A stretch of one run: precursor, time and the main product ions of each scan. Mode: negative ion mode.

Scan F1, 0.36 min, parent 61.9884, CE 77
45.994 60
61.988 999

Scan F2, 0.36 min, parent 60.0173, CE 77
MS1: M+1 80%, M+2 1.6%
59.985 12
60.017 999

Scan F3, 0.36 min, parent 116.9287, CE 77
69.023 21
90.010 33
99.926 349
116.929 999

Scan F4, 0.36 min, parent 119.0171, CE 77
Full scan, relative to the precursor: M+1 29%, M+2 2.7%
58.900 28
59.967 107
60.975 153
62.952 27
76.970 681
78.901 32
101.006 104
119.017 999

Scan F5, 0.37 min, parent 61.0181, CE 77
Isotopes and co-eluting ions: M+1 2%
60.993 13
61.018 999

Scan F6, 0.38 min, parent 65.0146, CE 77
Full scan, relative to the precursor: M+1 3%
64.007 38
65.015 999

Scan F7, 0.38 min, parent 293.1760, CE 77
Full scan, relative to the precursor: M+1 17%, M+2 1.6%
71.014 53
96.960 37
192.116 63
193.161 35
220.147 570
221.155 999
221.182 40
236.106 515
274.882 70

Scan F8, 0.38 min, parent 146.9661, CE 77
41.015 88
45.994 49
61.988 999
105.046 56
120.057 47

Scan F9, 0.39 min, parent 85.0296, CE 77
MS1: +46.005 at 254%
85.030 999

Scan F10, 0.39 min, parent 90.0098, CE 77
40.325 61
41.028 71
44.453 55
45.174 67
45.249 69
52.165 62
52.942 61
55.206 73
61.607 71
90.010 999

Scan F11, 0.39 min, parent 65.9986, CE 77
51.513 70
54.771 75
57.360 70
65.999 999

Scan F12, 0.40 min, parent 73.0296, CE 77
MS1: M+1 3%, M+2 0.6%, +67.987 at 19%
73.030 999

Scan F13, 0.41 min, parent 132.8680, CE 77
65.015 112
106.041 48
132.868 999

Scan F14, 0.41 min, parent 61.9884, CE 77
45.994 72
61.988 999

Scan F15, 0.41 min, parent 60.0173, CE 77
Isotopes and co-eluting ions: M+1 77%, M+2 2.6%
59.985 23
60.017 999

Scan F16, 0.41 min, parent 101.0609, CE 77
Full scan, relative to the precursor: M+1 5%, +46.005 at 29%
47.820 35
101.061 999

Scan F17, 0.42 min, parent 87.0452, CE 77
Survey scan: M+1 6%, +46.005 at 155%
43.829 146
87.045 999

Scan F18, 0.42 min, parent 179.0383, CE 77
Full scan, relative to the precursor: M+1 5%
41.540 999
94.479 908
116.634 884
124.442 887
126.473 895

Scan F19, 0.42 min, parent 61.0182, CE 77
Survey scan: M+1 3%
60.993 15
61.018 999

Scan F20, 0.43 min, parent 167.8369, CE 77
40.135 68
45.557 54
52.383 81
54.920 56
60.205 65
79.835 55
132.868 999
140.295 64
167.837 139

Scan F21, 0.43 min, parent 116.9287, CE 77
41.905 19
99.926 341
108.883 19
116.929 999

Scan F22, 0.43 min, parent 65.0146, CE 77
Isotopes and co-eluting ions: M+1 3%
64.007 30
65.015 999

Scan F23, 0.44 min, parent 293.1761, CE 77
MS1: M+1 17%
71.014 56
96.960 48
192.116 69
193.159 31
220.147 490
221.155 999
236.106 543
236.134 35
274.880 93
293.180 38

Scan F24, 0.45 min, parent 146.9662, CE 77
41.015 44
45.634 34
55.017 39
61.988 999
74.112 37

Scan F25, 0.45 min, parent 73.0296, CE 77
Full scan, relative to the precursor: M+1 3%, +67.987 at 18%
73.030 999

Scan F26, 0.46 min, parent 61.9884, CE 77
45.993 76
61.988 999

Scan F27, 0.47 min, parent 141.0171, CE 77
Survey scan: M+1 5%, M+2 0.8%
59.014 999

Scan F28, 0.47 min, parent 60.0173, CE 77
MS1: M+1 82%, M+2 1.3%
59.985 16
60.017 999

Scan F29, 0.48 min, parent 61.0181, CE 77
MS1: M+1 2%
48.912 5
61.018 999

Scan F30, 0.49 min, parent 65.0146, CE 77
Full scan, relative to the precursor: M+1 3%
64.007 24
65.015 999

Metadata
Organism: Escherichia coli
Mass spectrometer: Thermo Orbitrap Exploris 240
Material: bacterial cell pellet
Dose: 4x MIC
Strain: clinical isolate
Time: 4 h
Dataset: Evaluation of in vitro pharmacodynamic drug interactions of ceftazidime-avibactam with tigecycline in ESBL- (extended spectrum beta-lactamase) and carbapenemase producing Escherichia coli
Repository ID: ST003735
